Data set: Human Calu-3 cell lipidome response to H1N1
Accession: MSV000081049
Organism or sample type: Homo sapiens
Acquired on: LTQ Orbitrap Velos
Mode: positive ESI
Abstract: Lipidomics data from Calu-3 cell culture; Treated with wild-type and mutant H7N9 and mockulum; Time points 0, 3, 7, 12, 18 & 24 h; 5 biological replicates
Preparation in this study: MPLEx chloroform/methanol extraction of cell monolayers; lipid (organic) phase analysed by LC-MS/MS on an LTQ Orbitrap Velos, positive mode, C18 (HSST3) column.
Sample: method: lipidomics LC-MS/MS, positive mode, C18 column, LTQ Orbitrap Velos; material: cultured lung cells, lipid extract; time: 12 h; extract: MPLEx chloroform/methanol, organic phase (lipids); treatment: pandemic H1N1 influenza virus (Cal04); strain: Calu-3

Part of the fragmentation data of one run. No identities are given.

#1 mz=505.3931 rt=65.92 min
135.165, 12%
189.196, 24%
221.242, 76%
235.244, 17%
245.076, 9%
249.272, 7%
252.292, 17%
254.145, 40%
268.955, 43%
300.675, 8%
387.059, 10%
389.432, 28%
396.838, 15%
409.130, 25%
417.466, 30%
445.481, 17%
446.227, 50%
459.522, 23%
487.418, 100%
488.039, 14%

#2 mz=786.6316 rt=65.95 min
184.050, 100%
345.914, 10%
370.209, 7%
392.211, 12%
474.444, 13%
518.475, 8%
534.361, 13%
537.745, 15%
544.394, 11%
559.815, 8%
566.036, 6%
617.726, 7%
663.692, 6%
702.580, 7%
712.052, 8%
726.283, 7%
727.483, 16%
742.912, 6%
754.162, 6%
767.906, 7%
769.015, 50%
777.438, 11%

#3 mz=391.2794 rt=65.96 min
111.885, 3%
125.100, 6%
145.095, 4%
159.191, 11%
187.113, 11%
195.100, 10%
197.193, 4%
205.181, 13%
209.014, 6%
244.287, 6%
251.026, 24%
257.274, 5%
265.052, 13%
294.274, 100%
331.111, 21%
341.176, 24%
347.274, 16%
350.327, 8%
357.018, 4%
372.211, 18%
373.380, 13%
389.304, 14%

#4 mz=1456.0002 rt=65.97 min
515.703, 23%
601.729, 28%
602.517, 29%
654.347, 22%
670.805, 24%
747.686, 44%
808.633, 51%
833.605, 29%
852.605, 59%
853.522, 47%
855.605, 76%
880.518, 30%
895.760, 52%
915.706, 31%
1378.271, 39%
1392.187, 33%
1394.728, 25%
1395.819, 47%
1424.256, 33%
1437.147, 59%
1438.238, 100%
1446.573, 53%

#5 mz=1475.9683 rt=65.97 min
91.053, 2%
93.069, 5%
95.084, 17%
97.100, 4%
107.084, 4%
109.100, 11%
111.116, 3%
121.099, 8%
123.115, 6%
133.099, 3%
135.115, 6%
137.131, 2%
149.130, 4%
163.146, 3%
176.990, 11%
195.000, 7%
247.239, 2%
256.955, 19%
263.234, 4%
265.248, 5%
274.965, 100%
601.510, 25%

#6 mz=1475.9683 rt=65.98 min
599.567, 3%
601.594, 38%
603.589, 3%
857.544, 5%
873.550, 11%
874.886, 6%
875.545, 100%
876.376, 5%
877.538, 10%
901.568, 2%

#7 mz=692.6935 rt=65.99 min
184.032, 100%
309.344, 7%
347.217, 14%
348.270, 10%
403.332, 20%
404.239, 21%
447.288, 3%
459.342, 11%
460.436, 20%
482.516, 4%
486.392, 3%
551.801, 7%
577.489, 7%
615.970, 4%
634.631, 10%
636.496, 3%
656.471, 6%
657.609, 5%
674.596, 38%
675.584, 25%
676.599, 5%
683.634, 3%

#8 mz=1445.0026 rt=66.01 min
333.206, 22%
457.123, 23%
556.475, 32%
723.435, 20%
803.243, 24%
853.720, 100%
861.995, 21%
870.691, 38%
902.862, 24%
939.519, 24%
940.647, 19%
996.376, 59%
1155.644, 34%
1173.117, 20%
1229.385, 33%
1257.808, 60%
1265.889, 20%
1329.845, 36%
1388.186, 32%
1388.801, 23%
1426.912, 31%
1439.074, 30%

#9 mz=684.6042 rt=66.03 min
95.084, 29%
97.100, 5%
109.100, 21%
111.115, 4%
123.115, 9%
137.131, 5%
149.043, 2%
155.141, 10%
165.161, 3%
183.172, 20%
211.203, 12%
239.234, 4%
257.208, 2%
341.014, 4%
355.065, 4%
359.023, 5%
411.342, 26%
439.372, 74%
467.403, 100%
495.434, 36%
523.464, 2%

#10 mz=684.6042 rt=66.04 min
411.437, 22%
429.129, 5%
430.230, 2%
439.429, 75%
467.473, 100%
495.486, 50%
523.531, 5%
666.679, 3%

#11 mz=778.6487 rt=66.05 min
183.979, 100%
184.971, 25%
186.043, 11%
361.218, 2%
387.410, 3%
390.188, 3%
392.342, 10%
522.499, 4%
593.527, 8%
637.605, 3%
654.619, 53%
655.240, 2%
735.194, 2%
742.693, 5%
743.844, 9%
760.653, 13%

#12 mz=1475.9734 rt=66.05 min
93.069, 2%
95.084, 7%
109.100, 5%
121.099, 3%
123.115, 2%
176.990, 4%
195.000, 3%
207.969, 2%
256.955, 9%
265.250, 3%
274.965, 100%
275.969, 8%
276.970, 5%
600.497, 3%
601.510, 29%
602.513, 40%
603.520, 17%
604.527, 4%
1268.570, 4%

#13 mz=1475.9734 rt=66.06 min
599.583, 3%
600.601, 3%
601.581, 32%
602.558, 32%
603.554, 11%
604.598, 3%
857.518, 4%
858.513, 5%
859.474, 2%
873.497, 8%
874.561, 13%
875.593, 84%
876.523, 100%
877.496, 37%
878.483, 11%
879.586, 3%
902.630, 3%

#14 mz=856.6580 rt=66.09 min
184.008, 68%
185.122, 5%
598.626, 2%
599.496, 3%
600.428, 8%
673.767, 2%
715.628, 100%
716.461, 5%
759.156, 3%
797.740, 5%
837.862, 5%
838.882, 13%

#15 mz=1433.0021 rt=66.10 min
576.555, 40%
698.427, 27%
725.457, 22%
738.519, 26%
760.231, 33%
784.677, 20%
802.849, 28%
804.787, 29%
820.535, 48%
831.548, 41%
921.535, 36%
1033.317, 22%
1067.752, 28%
1372.286, 43%
1373.509, 44%
1375.145, 58%
1388.412, 28%
1389.318, 26%
1399.039, 30%
1414.550, 29%
1415.269, 100%
1423.266, 31%

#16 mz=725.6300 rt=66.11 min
340.252, 5%
361.326, 18%
362.326, 37%
364.266, 100%
365.267, 84%
369.224, 4%
439.537, 5%
605.614, 4%
627.572, 17%
649.566, 8%
665.657, 6%
666.514, 69%
667.550, 16%
668.514, 12%
681.814, 6%
682.608, 24%
683.620, 11%
690.627, 6%
707.724, 65%
708.667, 26%
709.500, 10%
717.032, 5%

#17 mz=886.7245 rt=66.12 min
184.038, 100%
359.092, 12%
369.198, 8%
415.207, 13%
549.711, 7%
559.531, 9%
570.404, 9%
606.358, 8%
618.493, 16%
630.397, 19%
681.591, 11%
745.737, 10%
798.751, 12%
825.198, 10%
826.955, 12%
827.753, 20%
828.824, 9%
843.558, 34%
845.385, 10%
851.022, 20%
868.004, 27%
868.884, 57%

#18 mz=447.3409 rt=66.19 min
121.894, 3%
149.021, 100%
152.973, 3%
186.872, 3%
190.035, 4%
246.283, 4%
282.855, 3%
301.136, 3%
303.825, 3%
338.712, 4%

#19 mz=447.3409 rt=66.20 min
141.009, 77%
149.080, 3%
166.072, 4%
181.158, 3%
249.202, 3%
289.101, 100%
293.218, 5%
307.224, 42%
319.309, 4%
335.007, 4%
367.265, 4%
383.834, 5%
387.673, 12%
388.447, 6%
390.026, 6%
402.384, 2%
404.710, 4%
405.859, 8%
429.424, 53%
430.294, 11%
431.200, 11%
439.514, 6%

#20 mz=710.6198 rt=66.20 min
95.084, 100%
97.100, 27%
109.100, 76%
111.115, 16%
121.099, 32%
123.115, 30%
127.110, 39%
135.115, 31%
137.131, 27%
149.130, 16%
155.141, 35%
183.171, 14%
211.202, 16%
237.218, 15%
265.249, 17%
411.341, 69%
437.356, 23%
439.372, 47%
465.387, 55%
493.418, 26%
521.448, 42%
549.479, 37%

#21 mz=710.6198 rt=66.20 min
411.396, 100%
437.399, 28%
439.424, 70%
465.413, 77%
467.445, 10%
493.477, 46%
521.518, 88%
549.536, 99%
693.605, 30%

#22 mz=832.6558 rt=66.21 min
124.998, 2%
184.071, 100%
185.074, 12%
186.075, 8%
691.641, 11%

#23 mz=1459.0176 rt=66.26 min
464.183, 25%
601.844, 34%
836.646, 33%
857.667, 37%
871.658, 57%
885.620, 35%
1026.798, 28%
1071.308, 26%
1111.312, 39%
1212.268, 24%
1265.323, 34%
1279.154, 38%
1334.420, 89%
1373.339, 24%
1377.672, 46%
1399.605, 69%
1400.994, 41%
1430.007, 36%
1437.590, 82%
1441.410, 100%
1442.108, 31%
1450.672, 56%

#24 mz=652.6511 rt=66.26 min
95.084, 3%
97.100, 2%
109.100, 3%
266.280, 17%
267.284, 13%
284.291, 31%
285.294, 21%
302.301, 5%
303.304, 4%
368.383, 11%
369.387, 14%
617.634, 7%
635.644, 100%

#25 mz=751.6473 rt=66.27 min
91.053, 5%
95.084, 2%
107.084, 3%
120.964, 4%
121.099, 3%
124.997, 5%
131.113, 3%
132.918, 2%
151.904, 2%
184.070, 100%
185.074, 37%
186.075, 25%
188.058, 2%
193.212, 2%
207.961, 3%
252.171, 2%
327.171, 5%
436.220, 2%
627.148, 2%
653.481, 10%

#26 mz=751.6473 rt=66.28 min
184.088, 100%
185.002, 23%
186.010, 17%
361.348, 17%
362.328, 17%
364.313, 71%
365.426, 35%
387.398, 24%
388.376, 32%
390.326, 86%
391.307, 55%
392.340, 29%
610.655, 17%
628.589, 17%
653.636, 75%
693.563, 20%
708.629, 33%
709.595, 90%
732.844, 30%
733.587, 83%
734.655, 65%
735.449, 18%

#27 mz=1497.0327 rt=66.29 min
601.546, 22%
802.986, 10%
803.840, 8%
815.922, 8%
872.663, 7%
875.380, 14%
879.550, 47%
881.562, 8%
895.581, 24%
897.537, 100%
898.411, 17%
901.564, 8%
921.569, 7%
932.743, 11%
959.765, 12%
1379.013, 8%
1408.631, 9%
1437.998, 8%
1453.097, 12%
1478.129, 22%
1479.391, 18%
1480.141, 7%

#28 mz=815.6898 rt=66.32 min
184.051, 100%
185.119, 4%
371.013, 4%
474.406, 6%
518.527, 4%
534.688, 4%
546.939, 5%
575.690, 3%
595.408, 4%
618.644, 7%
629.540, 3%
633.892, 4%
692.620, 5%
725.602, 5%
733.517, 5%
755.626, 5%
757.805, 6%
758.917, 4%
760.696, 6%
769.898, 5%
781.693, 4%
798.911, 35%

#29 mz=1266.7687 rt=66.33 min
775.665, 8%
794.691, 8%
798.610, 15%
845.997, 11%
850.812, 11%
861.382, 8%
870.617, 10%
1064.187, 7%
1072.692, 7%
1097.698, 8%
1098.779, 9%
1154.807, 35%
1173.155, 14%
1188.792, 10%
1193.786, 13%
1204.457, 7%
1207.320, 9%
1210.357, 26%
1210.974, 100%
1230.703, 23%
1249.120, 62%
1249.946, 13%

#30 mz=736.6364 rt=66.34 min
437.391, 97%
439.422, 4%
465.425, 100%
466.083, 3%
467.428, 3%
491.460, 3%
493.470, 11%
519.521, 4%
547.518, 37%
575.546, 99%
701.721, 6%
718.850, 3%
719.644, 34%

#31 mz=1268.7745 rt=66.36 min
609.581, 33%
742.614, 23%
747.702, 30%
776.778, 33%
817.675, 28%
914.879, 26%
916.783, 23%
960.659, 48%
1069.048, 24%
1104.389, 23%
1124.298, 25%
1127.888, 23%
1156.957, 42%
1180.053, 32%
1191.840, 51%
1193.210, 28%
1194.060, 55%
1207.611, 60%
1208.521, 65%
1212.236, 43%
1250.679, 100%
1251.480, 25%

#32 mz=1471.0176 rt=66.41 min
556.303, 16%
561.660, 31%
575.586, 20%
809.693, 20%
869.428, 19%
871.466, 30%
877.463, 38%
878.621, 18%
893.507, 21%
895.538, 19%
1023.497, 24%
1156.256, 26%
1175.469, 16%
1257.741, 17%
1370.485, 55%
1400.444, 26%
1409.440, 24%
1412.688, 16%
1426.538, 39%
1435.961, 100%
1452.445, 16%
1453.414, 44%

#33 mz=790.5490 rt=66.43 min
184.048, 54%
184.986, 7%
261.303, 4%
464.447, 5%
505.419, 8%
525.606, 4%
526.373, 4%
533.889, 4%
605.628, 100%
648.496, 5%
649.659, 8%
663.513, 5%
678.464, 4%
711.294, 5%
719.454, 5%
742.924, 3%
755.868, 5%
770.418, 4%
772.750, 14%
773.536, 6%
774.526, 4%
781.369, 4%

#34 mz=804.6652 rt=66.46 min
184.000, 100%
184.992, 33%
186.120, 13%
621.800, 3%
663.769, 5%
786.471, 2%

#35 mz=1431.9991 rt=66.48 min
387.922, 19%
689.597, 23%
728.776, 26%
840.453, 19%
857.577, 24%
892.810, 18%
1120.679, 35%
1151.751, 18%
1180.334, 32%
1189.755, 33%
1195.713, 26%
1229.215, 26%
1230.206, 22%
1287.326, 26%
1338.542, 24%
1343.129, 19%
1371.623, 20%
1386.060, 34%
1400.975, 20%
1413.775, 100%
1414.463, 32%
1423.539, 32%

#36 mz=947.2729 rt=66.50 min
117.003, 4%
119.957, 4%
183.114, 4%
184.070, 100%
185.073, 6%
226.091, 4%
302.230, 4%
318.921, 4%
388.035, 4%
422.826, 5%
444.286, 4%
497.871, 4%
639.235, 5%
725.628, 4%

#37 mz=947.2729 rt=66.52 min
429.991, 15%
453.266, 13%
454.370, 17%
520.457, 15%
565.390, 13%
578.526, 24%
593.869, 18%
625.812, 14%
691.481, 17%
790.963, 17%
845.166, 21%
883.871, 25%
886.356, 40%
887.587, 41%
888.935, 19%
900.860, 25%
903.769, 23%
909.889, 17%
919.983, 21%
920.789, 13%
928.834, 84%
929.750, 100%

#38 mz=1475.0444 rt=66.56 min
575.649, 9%
599.469, 10%
601.703, 18%
602.520, 10%
603.622, 21%
853.462, 65%
854.585, 21%
855.601, 10%
871.493, 93%
872.577, 44%
873.488, 54%
874.555, 35%
875.638, 35%
876.603, 14%
879.193, 10%
881.645, 68%
882.610, 26%
897.596, 16%
898.516, 13%
899.591, 100%
900.613, 51%
1457.266, 10%

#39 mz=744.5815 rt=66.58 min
184.029, 100%
184.816, 2%
480.532, 3%
504.368, 5%
603.550, 81%
684.710, 3%
685.530, 4%
725.940, 2%
726.658, 7%
727.573, 3%

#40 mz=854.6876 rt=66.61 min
184.032, 100%
592.661, 4%
671.697, 2%
712.725, 3%
713.737, 6%
795.668, 6%
811.102, 6%
811.706, 11%

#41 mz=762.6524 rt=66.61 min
95.084, 11%
97.100, 3%
109.100, 8%
121.100, 5%
123.115, 4%
127.110, 7%
135.115, 5%
137.131, 3%
149.130, 3%
155.141, 4%
184.071, 100%
185.074, 11%
186.075, 4%
237.218, 3%
245.223, 3%
263.233, 7%
265.249, 4%
463.372, 26%
465.388, 37%
491.403, 15%
573.480, 12%
601.511, 19%

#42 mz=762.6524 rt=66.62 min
183.982, 100%
185.174, 23%
186.145, 9%
437.415, 7%
463.495, 14%
465.511, 31%
482.682, 7%
491.444, 15%
496.536, 7%
510.347, 8%
567.501, 7%
573.575, 17%
577.532, 8%
601.710, 25%
637.659, 8%
639.807, 17%
688.538, 11%
702.736, 13%
719.488, 7%
720.568, 11%
744.689, 25%
745.694, 36%

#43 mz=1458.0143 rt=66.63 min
576.585, 29%
601.548, 54%
751.895, 25%
852.776, 45%
857.573, 67%
872.623, 35%
876.603, 33%
879.530, 47%
880.631, 35%
912.840, 43%
1164.320, 41%
1187.409, 84%
1262.088, 29%
1296.088, 38%
1300.274, 25%
1313.904, 54%
1321.453, 29%
1370.327, 26%
1372.895, 28%
1422.542, 74%
1439.882, 100%
1440.976, 25%

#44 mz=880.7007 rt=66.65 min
184.005, 61%
185.066, 16%
186.054, 6%
285.192, 6%
313.280, 3%
574.483, 3%
592.677, 4%
600.321, 4%
616.658, 4%
650.902, 4%
696.838, 3%
739.707, 17%
765.593, 5%
798.357, 4%
820.983, 6%
821.673, 100%
826.002, 5%
837.623, 7%
844.750, 4%
848.621, 4%
862.195, 11%
862.950, 26%

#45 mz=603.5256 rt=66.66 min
93.069, 19%
95.084, 84%
97.100, 45%
107.084, 20%
109.100, 61%
111.079, 5%
111.115, 25%
113.095, 4%
121.100, 62%
123.115, 27%
125.131, 5%
135.115, 60%
137.131, 11%
149.130, 31%
151.146, 11%
153.125, 7%
163.146, 13%
165.161, 10%
177.161, 6%
247.239, 25%
265.249, 50%
603.526, 100%

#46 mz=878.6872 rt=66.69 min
183.991, 100%
592.515, 4%
604.676, 10%
695.692, 4%
737.780, 8%
818.920, 7%
819.671, 28%
835.773, 8%
860.566, 4%

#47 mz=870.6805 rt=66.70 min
184.066, 100%
207.100, 4%
464.394, 4%
490.420, 4%
548.742, 5%
587.521, 3%
588.628, 8%
663.763, 4%
687.231, 4%
744.752, 3%
746.782, 5%
754.824, 5%
769.708, 4%
781.882, 3%
808.240, 5%
810.453, 12%
811.517, 17%
814.108, 15%
842.319, 17%
843.056, 10%
852.347, 13%
853.049, 7%

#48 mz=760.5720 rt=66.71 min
184.023, 100%
496.323, 2%
689.847, 2%
733.229, 2%
742.658, 7%
743.635, 3%

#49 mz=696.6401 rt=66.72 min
93.068, 2%
95.084, 10%
97.100, 6%
109.100, 6%
119.955, 2%
135.114, 3%
194.949, 2%
284.289, 3%
289.681, 2%
294.312, 22%
311.290, 100%
312.321, 29%
313.271, 6%
339.320, 4%
423.379, 3%
524.929, 2%
660.654, 8%
678.667, 30%
696.638, 2%

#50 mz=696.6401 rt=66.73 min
311.275, 34%
312.291, 6%
313.293, 14%
423.431, 9%
599.611, 4%
636.688, 3%
661.066, 5%
661.775, 12%
678.740, 100%
679.571, 26%
680.406, 3%

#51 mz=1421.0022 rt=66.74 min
648.689, 36%
763.802, 20%
826.568, 48%
848.298, 41%
871.497, 29%
959.050, 28%
1083.652, 23%
1115.967, 21%
1148.704, 23%
1238.717, 21%
1260.495, 44%
1268.107, 20%
1291.751, 60%
1333.304, 64%
1346.485, 19%
1347.503, 81%
1360.475, 49%
1361.274, 62%
1362.193, 100%
1385.361, 30%
1402.415, 98%
1403.743, 19%

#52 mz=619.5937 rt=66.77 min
93.069, 2%
95.084, 30%
97.100, 100%
99.115, 2%
107.084, 2%
109.100, 24%
111.115, 52%
121.099, 8%
123.115, 12%
125.131, 14%
135.115, 6%
137.130, 7%
139.146, 2%
149.130, 4%
151.146, 3%
239.233, 6%
297.274, 6%
316.893, 2%
321.310, 4%
345.346, 3%
363.356, 4%
619.594, 30%

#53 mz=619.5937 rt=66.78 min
135.070, 7%
137.051, 5%
149.098, 6%
151.087, 6%
155.187, 2%
163.135, 4%
165.152, 4%
205.221, 4%
219.275, 3%
225.207, 4%
233.232, 5%
239.244, 5%
247.238, 4%
263.322, 5%
265.232, 3%
281.255, 12%
289.329, 3%
297.348, 4%
345.336, 49%
363.382, 100%
379.426, 3%
601.631, 4%

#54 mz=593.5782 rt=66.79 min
95.084, 87%
97.100, 49%
99.116, 10%
109.100, 64%
111.115, 20%
113.131, 6%
123.115, 29%
137.131, 15%
151.146, 6%
239.234, 7%
257.243, 10%
297.274, 14%
309.322, 17%
310.306, 100%
314.896, 16%
315.898, 13%
327.331, 7%
353.336, 7%
398.989, 7%
399.992, 8%
432.948, 9%
593.578, 8%

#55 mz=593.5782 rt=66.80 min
113.135, 15%
127.138, 20%
141.159, 18%
169.206, 22%
183.117, 27%
225.259, 36%
263.326, 28%
281.248, 100%
297.313, 32%
309.271, 21%
313.351, 11%
337.381, 100%
339.244, 9%
340.846, 8%
351.303, 9%
357.179, 9%
453.532, 11%
533.514, 9%
565.650, 11%
574.747, 15%
575.492, 17%
576.512, 8%

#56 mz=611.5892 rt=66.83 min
152.026, 13%
211.196, 8%
255.252, 6%
355.157, 42%
375.434, 8%
535.446, 10%
554.547, 12%
583.675, 19%
593.672, 100%
595.506, 5%
600.130, 10%

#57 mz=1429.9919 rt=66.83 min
345.319, 32%
520.412, 28%
535.303, 24%
576.695, 96%
741.199, 61%
781.784, 44%
808.346, 19%
851.520, 87%
852.957, 27%
853.907, 50%
879.858, 43%
896.039, 59%
959.647, 21%
1132.091, 56%
1253.849, 55%
1291.428, 30%
1329.062, 100%
1353.220, 20%
1376.839, 23%
1394.284, 95%
1412.391, 32%
1424.252, 27%

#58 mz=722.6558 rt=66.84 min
133.084, 3%
184.070, 100%
185.074, 27%
186.075, 10%
247.203, 2%
291.229, 3%
292.296, 2%
310.305, 4%
320.328, 3%
328.320, 2%
338.337, 6%
339.285, 3%
356.349, 2%
423.376, 3%
704.684, 4%

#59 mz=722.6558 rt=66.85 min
184.076, 15%
185.067, 6%
291.256, 3%
311.300, 6%
313.271, 8%
339.246, 58%
375.341, 3%
421.507, 4%
423.370, 60%
425.225, 3%
449.382, 12%
451.404, 4%
466.374, 2%
599.694, 6%
625.571, 7%
663.548, 4%
664.897, 5%
687.610, 100%
688.307, 5%
704.629, 15%
705.644, 98%
706.567, 15%

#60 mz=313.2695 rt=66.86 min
95.084, 11%
97.100, 4%
103.074, 2%
109.100, 8%
111.115, 1%
117.089, 1%
123.115, 4%
125.131, 1%
137.130, 2%
151.146, 1%
221.223, 1%
239.233, 4%
257.244, 12%
313.269, 100%

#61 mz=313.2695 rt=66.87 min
95.092, 17%
109.050, 22%
111.100, 8%
123.084, 18%
125.064, 8%
137.109, 12%
139.115, 4%
151.166, 7%
221.195, 11%
239.291, 75%
253.208, 2%
257.234, 100%
267.326, 2%
295.308, 3%

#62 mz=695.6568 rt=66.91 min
309.077, 8%
311.276, 100%
326.247, 9%
340.398, 14%
412.437, 13%
441.330, 8%
580.538, 8%
597.592, 21%
598.556, 8%
630.257, 11%
635.682, 16%
636.488, 8%
637.423, 13%
638.591, 15%
639.712, 9%
650.718, 7%
659.498, 10%
664.261, 8%
666.837, 8%
677.619, 96%
678.695, 71%
679.559, 52%

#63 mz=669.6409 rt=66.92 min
249.177, 5%
283.351, 17%
284.175, 5%
311.348, 26%
369.251, 7%
395.309, 5%
445.017, 5%
555.221, 5%
609.842, 18%
611.527, 20%
613.418, 5%
625.631, 5%
633.793, 10%
634.613, 7%
638.584, 5%
640.119, 5%
642.860, 6%
651.620, 100%
652.614, 19%
653.365, 10%
660.395, 7%
661.003, 7%
